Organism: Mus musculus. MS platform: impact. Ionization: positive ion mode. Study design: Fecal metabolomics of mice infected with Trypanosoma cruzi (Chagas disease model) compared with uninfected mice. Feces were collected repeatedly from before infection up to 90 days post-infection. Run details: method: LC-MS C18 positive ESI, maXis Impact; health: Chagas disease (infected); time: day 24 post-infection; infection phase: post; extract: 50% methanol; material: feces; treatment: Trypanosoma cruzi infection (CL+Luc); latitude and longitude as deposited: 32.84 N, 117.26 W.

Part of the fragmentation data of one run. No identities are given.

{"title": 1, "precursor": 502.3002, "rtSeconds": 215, "peak_list": [[72.0871, 38], [112.1178, 21], [137.0646, 170], [179.0751, 40], [206.1209, 23], [235.1480, 163], [236.1325, 999], [237.1353, 147], [250.1479, 84], [253.1590, 68], [306.2215, 180], [307.2055, 180], [308.2081, 52], [324.2319, 151], [325.2332, 35], [485.2672, 96], [486.2711, 32], [502.2938, 550]]}

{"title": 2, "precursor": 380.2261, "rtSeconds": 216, "peak_list": [[74.0669, 48], [84.0869, 44], [86.1025, 280], [101.0767, 68], [110.0753, 73], [120.0857, 94], [129.1066, 80], [133.1053, 40], [136.0806, 86], [137.0626, 50], [142.1264, 134], [143.1233, 55], [159.0962, 50], [173.1019, 42], [177.0592, 59], [180.1055, 42], [187.1162, 61], [187.1480, 999], [188.1514, 87], [213.1330, 45], [215.1069, 48], [274.1944, 47]]}

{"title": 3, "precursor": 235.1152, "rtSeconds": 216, "peak_list": [[91.0596, 53], [103.0600, 48], [105.0747, 53], [107.0533, 150], [118.0701, 164], [120.0866, 53], [131.0538, 48], [137.0648, 215], [145.0345, 47], [145.0812, 211], [147.0961, 564], [149.0622, 57], [161.1122, 224], [173.0750, 344], [174.0810, 111], [189.1059, 186], [191.0856, 999], [192.0918, 76], [206.1181, 48], [217.1007, 452], [218.1088, 46], [235.1128, 121]]}

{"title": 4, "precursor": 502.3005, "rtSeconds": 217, "peak_list": [[72.0871, 45], [112.1172, 25], [137.0645, 213], [138.0682, 21], [179.0745, 38], [235.1481, 162], [236.1319, 999], [237.1355, 151], [250.1476, 75], [253.1582, 60], [306.2213, 136], [307.2058, 175], [308.2084, 39], [324.2314, 120], [325.2347, 28], [485.2679, 94], [486.2705, 30], [502.2934, 410]]}

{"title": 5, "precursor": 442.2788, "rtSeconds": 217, "peak_list": [[72.0873, 62], [107.0539, 103], [147.0487, 725], [148.0520, 62], [201.0593, 99], [203.1215, 73], [204.1065, 295], [205.1377, 133], [206.1216, 999], [207.1241, 128], [220.1370, 96], [223.1479, 57], [274.1950, 54], [276.2102, 72], [277.1947, 271], [278.1985, 59], [294.2213, 333], [295.2239, 53], [305.1891, 72], [357.1835, 115], [425.2468, 102], [440.2567, 138]]}

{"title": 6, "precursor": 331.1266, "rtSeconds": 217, "peak_list": [[93.0765, 26], [121.0697, 98], [123.0495, 393], [137.0646, 59], [149.0645, 999], [150.0672, 97], [152.0753, 246], [153.0771, 35], [154.0894, 24], [161.0645, 355], [162.0703, 46], [165.0601, 81], [170.0857, 90], [175.0804, 28], [225.0947, 29], [240.1619, 23], [249.0964, 40], [259.1181, 69], [277.0892, 32], [280.0767, 42], [295.1004, 94], [313.1099, 27]]}

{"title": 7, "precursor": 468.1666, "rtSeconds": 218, "peak_list": [[107.0540, 65], [120.0870, 43], [137.0640, 146], [147.0485, 58], [149.0632, 33], [162.0801, 59], [177.0589, 68], [179.0751, 59], [206.1223, 764], [207.1222, 29], [235.1458, 43], [236.1313, 276], [250.1479, 170], [277.1930, 58], [279.1717, 43], [294.2222, 52], [307.2061, 71], [324.2336, 82], [410.1188, 29], [454.2682, 32], [455.2567, 395], [468.1597, 999]]}

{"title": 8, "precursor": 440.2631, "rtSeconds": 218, "peak_list": [[146.1014, 130], [147.0489, 999], [148.0530, 99], [201.0591, 905], [202.0624, 111], [203.1229, 119], [204.1068, 381], [205.1375, 98], [206.1218, 938], [207.1250, 93], [256.0644, 538], [257.0695, 92], [277.1948, 300], [291.0685, 154], [294.2209, 307], [298.1107, 145], [305.1892, 159], [323.0944, 672], [324.0982, 118], [357.1844, 207], [422.1622, 253], [440.2567, 170]]}

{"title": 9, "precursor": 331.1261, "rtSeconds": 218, "peak_list": [[110.0658, 32], [120.0878, 27], [121.0703, 61], [123.0493, 341], [124.0813, 44], [128.0756, 32], [137.0634, 37], [149.0645, 999], [150.0674, 81], [152.0758, 380], [153.0776, 30], [154.0904, 25], [161.0642, 306], [162.0685, 67], [165.0588, 51], [170.0858, 177], [225.0959, 34], [249.0941, 31], [259.1175, 49], [277.0888, 42], [280.0779, 51], [295.1006, 81]]}

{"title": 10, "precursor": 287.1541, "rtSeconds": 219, "peak_list": [[79.0612, 30], [84.0865, 53], [91.0608, 34], [92.0547, 184], [108.0492, 248], [120.0597, 35], [120.0880, 29], [130.0210, 37], [130.0700, 43], [137.0630, 37], [143.0923, 38], [145.1055, 27], [156.0161, 161], [156.0721, 27], [157.0193, 47], [158.0653, 60], [160.0810, 27], [169.1100, 31], [170.1014, 37], [215.1295, 999], [216.1322, 78], [233.1033, 47]]}

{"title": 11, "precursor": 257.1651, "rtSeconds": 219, "peak_list": [[84.0870, 282], [91.0591, 75], [107.0551, 173], [112.1173, 701], [113.0767, 151], [113.1224, 72], [119.0557, 59], [120.0611, 59], [129.1440, 282], [131.0541, 71], [135.0485, 241], [155.1226, 857], [179.0877, 65], [182.0771, 74], [203.2274, 71], [207.0844, 59], [211.0760, 59], [223.0812, 219], [225.0945, 999], [226.0974, 196], [251.0736, 927], [252.0779, 117]]}

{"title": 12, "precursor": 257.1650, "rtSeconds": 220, "peak_list": [[84.0869, 260], [91.0600, 56], [107.0540, 167], [110.1024, 59], [112.1169, 578], [113.0763, 104], [113.1215, 50], [119.0533, 105], [129.1434, 198], [131.0529, 68], [135.0483, 162], [155.1223, 844], [156.1253, 52], [179.0912, 53], [182.0769, 52], [210.0729, 51], [211.0785, 50], [223.0793, 153], [225.0945, 999], [226.0981, 179], [251.0733, 939], [252.0766, 111]]}

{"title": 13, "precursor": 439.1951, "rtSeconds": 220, "peak_list": [[72.0872, 62], [119.0539, 74], [147.0484, 999], [148.0514, 59], [173.1328, 62], [201.0586, 382], [202.0617, 64], [204.1063, 550], [205.1081, 72], [206.1214, 402], [256.0642, 206], [275.1794, 160], [277.1942, 122], [291.0695, 70], [292.2057, 253], [293.2075, 61], [294.2198, 100], [298.1121, 66], [323.0943, 375], [324.0980, 83], [422.1626, 156], [439.1896, 125]]}

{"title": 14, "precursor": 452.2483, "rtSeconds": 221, "peak_list": [[86.1016, 76], [100.0812, 365], [120.0859, 24], [128.0751, 28], [146.0863, 999], [147.0893, 99], [156.0706, 82], [166.0924, 25], [169.1380, 28], [213.1634, 74], [241.1591, 59], [259.1693, 215], [260.1707, 40], [279.1740, 32], [299.1858, 21], [347.1307, 26], [365.1440, 25], [406.1677, 24], [432.1513, 23], [450.1570, 47]]}

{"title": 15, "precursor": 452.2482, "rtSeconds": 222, "peak_list": [[86.1024, 73], [100.0813, 304], [101.0840, 27], [120.0859, 24], [146.0860, 999], [147.0891, 77], [156.0704, 57], [169.1398, 21], [213.1647, 59], [240.0591, 20], [241.1593, 65], [259.1685, 171], [260.1720, 27], [329.1210, 20], [347.1319, 68], [365.1414, 55], [377.1789, 22], [406.1695, 21], [427.0873, 24], [432.1423, 25], [450.1606, 44]]}

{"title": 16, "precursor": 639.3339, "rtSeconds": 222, "peak_list": [[116.0756, 343], [120.0856, 296], [215.1434, 130], [218.1067, 273], [236.1168, 515], [251.1423, 152], [263.1428, 999], [264.1451, 155], [265.1583, 299], [269.1529, 170], [279.1378, 214], [293.1539, 233], [295.1686, 446], [313.1800, 554], [323.1636, 341], [331.1906, 445], [341.1743, 289], [349.1993, 317], [359.1841, 213], [377.1956, 224], [440.2192, 151], [470.2291, 196]]}

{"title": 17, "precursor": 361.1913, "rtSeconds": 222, "peak_list": [[86.1028, 21], [133.0330, 23], [137.0650, 50], [149.0649, 26], [209.0834, 23], [231.1256, 30], [289.1656, 999], [290.1676, 118], [303.1802, 22], [361.1859, 879]]}

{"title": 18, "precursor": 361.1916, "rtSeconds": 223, "peak_list": [[70.0722, 21], [86.1023, 21], [110.0774, 27], [120.0855, 20], [137.0640, 32], [149.0650, 28], [209.0859, 20], [289.1658, 999], [290.1690, 110], [303.1812, 33]]}

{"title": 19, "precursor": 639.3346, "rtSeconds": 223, "peak_list": [[116.0760, 291], [120.0855, 197], [218.1066, 205], [236.1162, 680], [251.1434, 148], [263.1424, 999], [264.1476, 181], [265.1581, 291], [279.1371, 165], [293.1533, 208], [295.1679, 366], [297.1489, 130], [313.1792, 619], [323.1634, 282], [331.1892, 427], [341.1737, 305], [349.2005, 387], [359.1850, 231], [377.1956, 267], [440.2191, 131], [470.2307, 178], [488.2410, 124]]}

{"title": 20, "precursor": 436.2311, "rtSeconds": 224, "peak_list": [[120.0847, 120], [145.0328, 172], [146.0423, 173], [147.0483, 308], [201.0587, 139], [204.1045, 143], [225.0923, 119], [256.0628, 115], [263.0739, 139], [265.0879, 197], [290.0828, 152], [291.0694, 534], [292.0753, 135], [293.0853, 149], [320.1332, 116], [323.0948, 173], [348.1264, 999], [349.1289, 255], [363.2007, 327], [419.1994, 569], [420.2031, 122], [436.2248, 753]]}

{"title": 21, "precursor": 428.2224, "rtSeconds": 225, "peak_list": [[70.0719, 135], [83.0662, 95], [84.0500, 154], [86.1023, 522], [101.0764, 196], [110.0766, 999], [111.0795, 96], [120.0858, 297], [121.0473, 98], [154.0651, 128], [171.0258, 129], [181.1001, 87], [208.1118, 168], [209.0965, 115], [215.0522, 109], [217.1069, 101], [217.1374, 865], [218.1400, 156], [232.0788, 335], [233.1683, 102], [245.1324, 548], [355.1801, 96]]}

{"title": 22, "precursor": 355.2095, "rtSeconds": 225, "peak_list": [[86.1021, 541], [103.0588, 80], [105.0747, 97], [107.0903, 88], [120.0851, 306], [130.0685, 78], [131.0520, 109], [137.0660, 186], [146.0647, 999], [147.0692, 109], [152.0741, 106], [159.0940, 78], [162.0603, 119], [164.0768, 92], [166.0904, 98], [192.0723, 80], [199.1830, 81], [201.0605, 118], [222.1331, 111], [254.1228, 87], [323.0933, 73], [355.2053, 573]]}

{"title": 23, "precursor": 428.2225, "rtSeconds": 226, "peak_list": [[70.0723, 164], [84.0511, 165], [84.0860, 103], [86.1029, 321], [101.0764, 222], [110.0762, 999], [120.0857, 289], [159.0710, 91], [171.0259, 121], [181.1026, 111], [208.1118, 121], [209.0965, 104], [216.1264, 331], [217.1374, 668], [218.1408, 145], [232.0771, 245], [245.1325, 457], [255.1169, 98], [273.1263, 329], [274.1307, 92], [425.2150, 97], [426.1580, 159]]}

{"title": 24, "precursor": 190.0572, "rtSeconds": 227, "peak_list": [[89.0439, 55], [105.0761, 23], [116.0542, 807], [117.0582, 44], [144.0493, 999], [145.0522, 62], [162.0597, 996], [163.0623, 69]]}

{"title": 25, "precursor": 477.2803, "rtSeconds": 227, "peak_list": [[86.1014, 72], [101.0752, 27], [116.0757, 285], [120.0858, 403], [121.0891, 34], [126.0267, 47], [142.1278, 42], [143.1238, 27], [147.1219, 47], [175.1163, 35], [177.0598, 59], [187.1484, 999], [188.1513, 122], [193.1261, 42], [215.1427, 297], [216.1441, 43], [263.1427, 298], [264.1447, 37], [354.2292, 88], [362.2113, 25], [407.2276, 68], [408.2301, 24]]}

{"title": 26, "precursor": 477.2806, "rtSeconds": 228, "peak_list": [[86.1016, 52], [101.0765, 30], [110.0765, 31], [116.0759, 305], [120.0856, 402], [121.0900, 39], [126.0261, 46], [142.1273, 41], [143.1212, 27], [147.1213, 29], [175.1159, 27], [177.0594, 21], [187.1485, 999], [188.1519, 118], [193.1255, 22], [215.1433, 251], [216.1457, 25], [263.1424, 274], [264.1466, 57], [354.2302, 53], [407.2276, 79], [408.2333, 22]]}

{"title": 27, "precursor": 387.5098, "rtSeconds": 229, "peak_list": [[70.0720, 22], [86.1019, 24], [110.0768, 90], [120.0873, 49], [124.0805, 166], [138.0959, 28], [180.1063, 999], [181.1077, 102], [217.1382, 41], [257.1091, 21], [260.0684, 28], [265.0902, 38], [288.0707, 29], [297.1148, 26], [303.1743, 85], [385.2237, 79]]}

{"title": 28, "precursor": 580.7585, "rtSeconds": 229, "peak_list": [[86.1027, 227], [110.0764, 999], [111.0807, 78], [116.0753, 110], [120.0833, 198], [130.0932, 74], [143.1226, 75], [154.0660, 84], [176.0961, 334], [180.1071, 74], [191.0748, 73], [217.1360, 195], [245.1324, 264], [260.0711, 75], [263.1457, 163], [288.0667, 82], [289.1823, 175], [301.1114, 120], [317.1740, 76], [401.1528, 158], [504.1588, 113], [521.1898, 73]]}

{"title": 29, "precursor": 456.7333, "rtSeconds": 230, "peak_list": [[70.0716, 145], [84.0861, 120], [86.1026, 559], [110.0760, 999], [120.0867, 270], [130.0699, 111], [143.1223, 907], [144.1263, 100], [156.0817, 129], [159.0946, 105], [171.1176, 307], [201.1255, 142], [215.0526, 115], [217.1374, 835], [232.0790, 372], [245.1324, 627], [285.1271, 114], [303.1366, 166], [329.1304, 121], [358.2170, 132], [371.1136, 167], [454.2647, 132]]}

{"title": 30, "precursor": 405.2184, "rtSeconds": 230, "peak_list": [[86.1029, 22], [110.0759, 24], [120.0864, 21], [137.0658, 24], [149.0651, 30], [161.0651, 43], [180.1033, 29], [202.0862, 68], [203.0773, 28], [275.1490, 32], [333.1917, 999], [334.1954, 207], [335.1964, 30], [384.2550, 41], [402.2652, 242], [403.2677, 135]]}

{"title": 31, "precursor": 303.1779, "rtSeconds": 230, "peak_list": [[79.0618, 89], [84.0876, 108], [96.0860, 82], [105.0724, 82], [107.0543, 78], [109.1070, 130], [120.0870, 101], [123.0879, 87], [124.0801, 475], [129.0745, 77], [130.0708, 152], [133.0670, 116], [138.0953, 115], [145.1057, 104], [157.1033, 85], [162.0610, 73], [164.0786, 97], [173.1044, 97], [180.1062, 999], [181.1116, 128], [202.0528, 90], [214.0536, 91]]}

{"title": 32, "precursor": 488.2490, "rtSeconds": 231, "peak_list": [[84.0867, 40], [86.1023, 99], [102.0620, 38], [108.0508, 83], [110.0755, 60], [120.0841, 59], [122.0647, 152], [126.0607, 112], [138.0594, 219], [145.0655, 71], [146.0647, 39], [159.0965, 40], [166.0549, 999], [166.0901, 35], [167.0585, 120], [170.1220, 136], [180.1068, 38], [185.1701, 55], [206.1234, 49], [295.1703, 145], [485.3136, 37], [488.2425, 262]]}

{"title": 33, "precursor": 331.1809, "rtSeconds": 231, "peak_list": [[171.1226, 23], [211.1514, 26], [241.1975, 23], [251.1823, 24], [259.1558, 999], [260.1593, 126], [269.1938, 57], [287.2032, 33], [331.1762, 917]]}

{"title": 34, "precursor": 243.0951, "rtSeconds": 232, "peak_list": [[103.0596, 52], [118.0702, 35], [130.0696, 98], [145.0811, 207], [157.0695, 44], [170.0761, 260], [172.0918, 999], [173.0940, 100], [182.0769, 22], [190.1026, 47], [197.0866, 33], [198.0705, 857], [199.0734, 66], [199.1010, 24], [200.0864, 166], [216.0810, 694], [217.0837, 57], [243.0922, 730]]}

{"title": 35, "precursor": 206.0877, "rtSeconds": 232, "peak_list": [[118.0701, 33], [128.0546, 290], [129.0571, 26], [132.0500, 138], [146.0650, 999], [147.0675, 75]]}

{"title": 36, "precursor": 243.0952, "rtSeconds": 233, "peak_list": [[103.0587, 55], [110.0765, 28], [116.0544, 23], [118.0701, 39], [130.0705, 121], [145.0812, 216], [146.0832, 24], [157.0699, 59], [170.0761, 284], [171.0800, 39], [172.0915, 999], [173.0939, 83], [182.0743, 21], [190.1006, 56], [198.0708, 808], [199.0732, 75], [200.0851, 102], [216.0811, 704], [217.0844, 59], [243.0917, 538]]}

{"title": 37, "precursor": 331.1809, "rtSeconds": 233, "peak_list": [[119.0889, 27], [137.1010, 68], [143.0916, 34], [145.1072, 45], [155.0893, 37], [157.1054, 38], [159.1217, 46], [171.1211, 34], [209.1369, 32], [211.1524, 60], [213.1672, 27], [223.1523, 31], [231.1417, 30], [241.1989, 89], [251.1844, 68], [259.1559, 942], [259.2103, 51], [260.1589, 87], [269.1948, 186], [273.1721, 30], [287.2037, 92], [331.1762, 999]]}

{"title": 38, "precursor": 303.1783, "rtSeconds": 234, "peak_list": [[93.0751, 46], [105.0751, 72], [107.0536, 47], [119.0917, 73], [120.0869, 93], [121.0950, 103], [124.0810, 147], [133.1062, 51], [138.0963, 111], [145.1057, 101], [147.1208, 51], [157.1024, 46], [171.0382, 44], [173.1346, 58], [180.1072, 999], [181.1088, 87], [189.0477, 47], [211.1506, 47], [257.1344, 111], [258.1194, 48], [259.1226, 45], [263.0870, 62]]}

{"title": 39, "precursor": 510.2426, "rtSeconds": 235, "peak_list": [[148.0087, 29], [157.9923, 55], [174.0233, 32], [188.0392, 116], [215.1306, 139], [231.0672, 38], [260.0594, 180], [273.1714, 214], [281.1763, 29], [286.0752, 72], [313.2011, 29], [318.0961, 54], [328.1197, 54], [331.2116, 155], [332.2156, 33], [357.2289, 386], [358.2308, 86], [376.1434, 102], [394.1552, 32], [434.1840, 105], [452.1867, 27], [510.2365, 999]]}

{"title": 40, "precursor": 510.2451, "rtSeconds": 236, "peak_list": [[110.0754, 49], [148.0086, 107], [157.9927, 174], [174.0237, 73], [180.1060, 95], [184.0769, 64], [188.0396, 192], [215.1294, 314], [260.0605, 351], [261.0654, 46], [273.1714, 385], [274.1742, 75], [286.0749, 74], [313.2016, 81], [318.1013, 142], [331.2128, 370], [357.2282, 999], [358.2301, 188], [376.1423, 270], [377.1429, 58], [434.1848, 234], [435.1848, 52]]}

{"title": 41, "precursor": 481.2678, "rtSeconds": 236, "peak_list": [[85.0339, 250], [110.0767, 138], [120.0871, 160], [126.0268, 442], [137.0654, 135], [144.1066, 142], [149.1394, 169], [156.0809, 174], [167.1478, 122], [173.1329, 74], [180.1060, 142], [208.0663, 76], [231.1630, 331], [269.1793, 163], [297.1727, 98], [302.1469, 218], [320.1554, 106], [355.2635, 193], [356.2455, 999], [357.2497, 266], [462.2680, 100], [479.2780, 96]]}

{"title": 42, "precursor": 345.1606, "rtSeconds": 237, "peak_list": [[95.0908, 33], [105.0767, 39], [120.0869, 34], [129.0743, 43], [137.0647, 53], [147.1209, 46], [151.1178, 51], [158.0852, 37], [161.1378, 35], [166.0896, 66], [184.1011, 34], [213.0961, 36], [215.0927, 50], [215.1296, 57], [273.1350, 999], [274.1386, 105], [283.0998, 39], [287.1501, 155], [299.1090, 42], [309.0928, 37], [327.1003, 50], [345.1558, 977]]}

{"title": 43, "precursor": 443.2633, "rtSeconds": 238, "peak_list": [[107.0542, 159], [130.1277, 247], [131.1309, 30], [149.0636, 36], [180.1058, 21], [206.1217, 999], [207.1251, 135], [277.1950, 92], [278.1790, 193], [279.1818, 46], [295.2050, 354], [296.2080, 65]]}

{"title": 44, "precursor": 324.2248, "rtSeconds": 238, "peak_list": [[81.0751, 79], [86.1026, 333], [91.0600, 175], [93.0753, 117], [105.0752, 544], [107.0542, 67], [107.0902, 74], [109.0702, 146], [119.0904, 191], [131.0900, 427], [132.1060, 241], [133.0696, 68], [133.1060, 999], [134.1087, 85], [147.0854, 92], [147.1219, 447], [149.1004, 387], [151.0784, 177], [151.1161, 191], [157.1069, 70], [175.1160, 332], [193.1265, 185]]}

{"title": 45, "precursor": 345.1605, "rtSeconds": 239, "peak_list": [[86.1019, 84], [105.0743, 91], [107.0544, 123], [107.0903, 108], [131.0907, 150], [133.1064, 337], [134.1089, 109], [137.0640, 280], [144.0870, 159], [145.1072, 102], [147.1211, 253], [148.1241, 93], [149.1015, 116], [151.0799, 111], [166.0888, 95], [273.1344, 900], [274.1394, 129], [281.0970, 83], [285.1133, 108], [299.1055, 125], [309.0908, 87], [345.1558, 999]]}

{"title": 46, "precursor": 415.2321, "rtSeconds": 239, "peak_list": [[72.0872, 203], [86.1023, 109], [107.0551, 268], [120.0871, 103], [137.0638, 702], [138.0675, 82], [149.0634, 97], [162.0592, 96], [179.0745, 122], [220.1370, 999], [221.1384, 125], [237.1640, 471], [250.1471, 702], [251.1484, 120], [256.0536, 89], [259.1683, 82], [267.1737, 554], [268.1758, 88], [395.2408, 125], [395.2950, 98], [413.2526, 561], [413.3008, 89]]}

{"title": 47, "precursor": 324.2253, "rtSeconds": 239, "peak_list": [[86.1017, 375], [91.0599, 322], [93.0754, 146], [105.0750, 603], [107.0914, 144], [109.0696, 124], [117.0749, 91], [119.0911, 183], [121.1068, 85], [129.0751, 115], [131.0901, 481], [132.1064, 223], [133.1060, 999], [134.1085, 100], [147.0860, 104], [147.1220, 462], [149.1009, 394], [151.0796, 171], [151.1168, 156], [175.1162, 272], [193.1254, 160], [259.1249, 92]]}

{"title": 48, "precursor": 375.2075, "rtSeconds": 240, "peak_list": [[120.0865, 21], [245.1399, 27], [303.1812, 999], [304.1843, 143]]}

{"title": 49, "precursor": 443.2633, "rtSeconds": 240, "peak_list": [[107.0541, 148], [108.0579, 24], [130.1276, 258], [137.0647, 69], [149.0652, 32], [206.1217, 999], [207.1241, 130], [250.1486, 69], [267.1737, 68], [277.1942, 74], [278.1787, 217], [279.1812, 55], [295.2048, 356], [296.2095, 61], [441.2488, 22]]}

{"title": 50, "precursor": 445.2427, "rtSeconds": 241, "peak_list": [[72.0872, 57], [137.0645, 633], [138.0682, 57], [179.0749, 125], [206.1217, 56], [250.1477, 999], [251.1511, 168], [267.1741, 703], [268.1771, 120]]}

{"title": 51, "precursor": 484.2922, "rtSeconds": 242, "peak_list": [[107.0540, 85], [110.0766, 182], [114.0961, 46], [149.0646, 50], [156.0814, 244], [171.1535, 63], [180.1056, 141], [206.1214, 999], [207.1259, 128], [277.1938, 221], [318.2208, 444], [319.2137, 132], [336.2318, 474], [337.2352, 88], [384.2186, 48], [436.2820, 53], [438.2993, 187], [439.3028, 75], [464.2734, 60], [466.2970, 46], [481.2567, 53], [482.2889, 162]]}

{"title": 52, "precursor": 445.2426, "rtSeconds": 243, "peak_list": [[72.0873, 76], [137.0645, 754], [138.0677, 73], [179.0746, 145], [249.1637, 20], [250.1475, 999], [251.1507, 173], [267.1740, 648], [268.1774, 117]]}

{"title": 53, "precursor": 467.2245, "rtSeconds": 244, "peak_list": [[84.0873, 6], [95.0655, 8], [110.0765, 122], [111.0798, 5], [156.0816, 218], [157.0847, 18], [244.0992, 7], [245.1041, 6], [258.1157, 8], [304.2059, 7], [316.1411, 8], [330.1580, 7], [350.2150, 7], [385.1708, 7], [387.2666, 6], [403.1799, 11], [404.2929, 8], [450.2972, 15], [452.1933, 21], [453.1993, 8], [465.2478, 12], [467.2176, 999]]}

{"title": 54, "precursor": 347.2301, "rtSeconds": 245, "peak_list": [[145.1055, 39], [147.1217, 23], [157.1058, 26], [159.1218, 56], [161.1368, 21], [228.0508, 41], [273.1707, 999], [274.1749, 110], [311.2031, 30], [329.2137, 25], [345.1916, 788]]}

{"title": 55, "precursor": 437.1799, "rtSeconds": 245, "peak_list": [[132.0836, 38], [137.0648, 69], [157.1065, 36], [167.0733, 52], [181.0526, 77], [206.1228, 71], [247.0906, 35], [263.0849, 41], [292.2295, 36], [310.2391, 63], [346.0781, 37], [348.0890, 51], [349.0758, 116], [350.0797, 42], [351.0900, 45], [366.1000, 122], [378.0992, 999], [379.1034, 234], [420.1468, 410], [421.1490, 122], [435.1964, 92], [435.2331, 50]]}

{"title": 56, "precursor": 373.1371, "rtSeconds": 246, "peak_list": [[122.0408, 28], [137.0647, 999], [138.0677, 82], [149.0646, 28], [177.0585, 49], [188.0501, 22], [191.0744, 163], [203.0742, 91], [219.0693, 278], [220.0731, 26], [225.0947, 41], [253.0897, 66], [267.1056, 32], [285.1160, 146], [295.0999, 87], [309.1147, 63], [313.1095, 29], [322.0883, 28], [327.1259, 333], [328.1281, 65], [337.1102, 87], [355.1209, 57]]}

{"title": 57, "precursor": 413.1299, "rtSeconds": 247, "peak_list": [[103.0809, 148], [131.0757, 999], [133.0928, 145], [137.0645, 635], [138.0673, 157], [145.1075, 152], [147.1217, 132], [149.0654, 175], [167.0774, 127], [177.0606, 135], [276.0624, 137], [285.1169, 239], [287.1209, 164], [311.0471, 144], [327.1283, 192], [328.1306, 188], [329.1355, 184], [377.2864, 131], [388.0880, 140], [393.2321, 136], [411.2014, 164], [411.2368, 927]]}

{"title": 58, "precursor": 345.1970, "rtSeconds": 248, "peak_list": [[273.1708, 999], [274.1745, 113]]}

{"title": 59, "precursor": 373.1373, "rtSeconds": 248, "peak_list": [[137.0647, 999], [138.0677, 95], [149.0636, 29], [177.0590, 45], [188.0516, 28], [191.0743, 178], [203.0735, 108], [219.0694, 260], [220.0739, 30], [221.0641, 31], [225.0954, 41], [253.0890, 89], [267.1067, 52], [285.1167, 163], [286.1205, 29], [295.0989, 87], [309.1143, 51], [322.0856, 40], [327.1259, 359], [328.1289, 89], [337.1104, 64], [355.1219, 49]]}

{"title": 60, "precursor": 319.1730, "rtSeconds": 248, "peak_list": [[106.0700, 76], [120.0857, 28], [124.0801, 49], [132.0861, 31], [134.0647, 219], [135.0720, 104], [136.0806, 46], [138.0968, 21], [148.0804, 999], [149.0853, 119], [150.0930, 30], [166.0906, 587], [167.0943, 47], [176.0749, 167], [177.0803, 26], [194.0855, 697], [195.0880, 70], [231.1531, 38], [259.1488, 55], [273.1618, 22]]}

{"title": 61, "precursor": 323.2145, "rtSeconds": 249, "peak_list": [[85.0722, 137], [86.1004, 110], [95.0901, 90], [103.0809, 368], [105.0745, 195], [107.0539, 143], [107.0900, 97], [119.0903, 103], [123.0862, 112], [131.0754, 999], [133.1047, 144], [138.0970, 82], [145.1063, 119], [147.1191, 158], [148.0808, 174], [149.0826, 89], [149.1013, 118], [168.0986, 125], [196.0944, 87], [216.1025, 151], [230.1214, 114], [258.1164, 182]]}

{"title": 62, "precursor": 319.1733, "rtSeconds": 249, "peak_list": [[105.0755, 23], [106.0709, 88], [107.0750, 22], [120.0854, 29], [124.0801, 76], [132.0845, 44], [133.1041, 21], [134.0650, 218], [135.0723, 90], [136.0791, 48], [138.0956, 40], [148.0807, 999], [149.0859, 130], [150.0951, 40], [166.0910, 605], [167.0936, 35], [176.0755, 159], [177.0826, 23], [194.0858, 679], [195.0898, 58], [259.1470, 57], [273.1630, 35]]}

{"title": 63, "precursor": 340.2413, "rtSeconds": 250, "peak_list": [[85.0710, 69], [103.0807, 257], [105.0764, 57], [107.0551, 97], [107.0923, 62], [117.0968, 60], [119.0943, 46], [126.0252, 57], [130.0710, 357], [131.0752, 999], [133.1089, 55], [136.0804, 70], [137.0646, 46], [149.1008, 59], [154.0883, 68], [164.0731, 60], [167.0774, 48], [175.1185, 54], [182.0867, 92], [217.0749, 75], [271.1544, 157], [273.1701, 286]]}
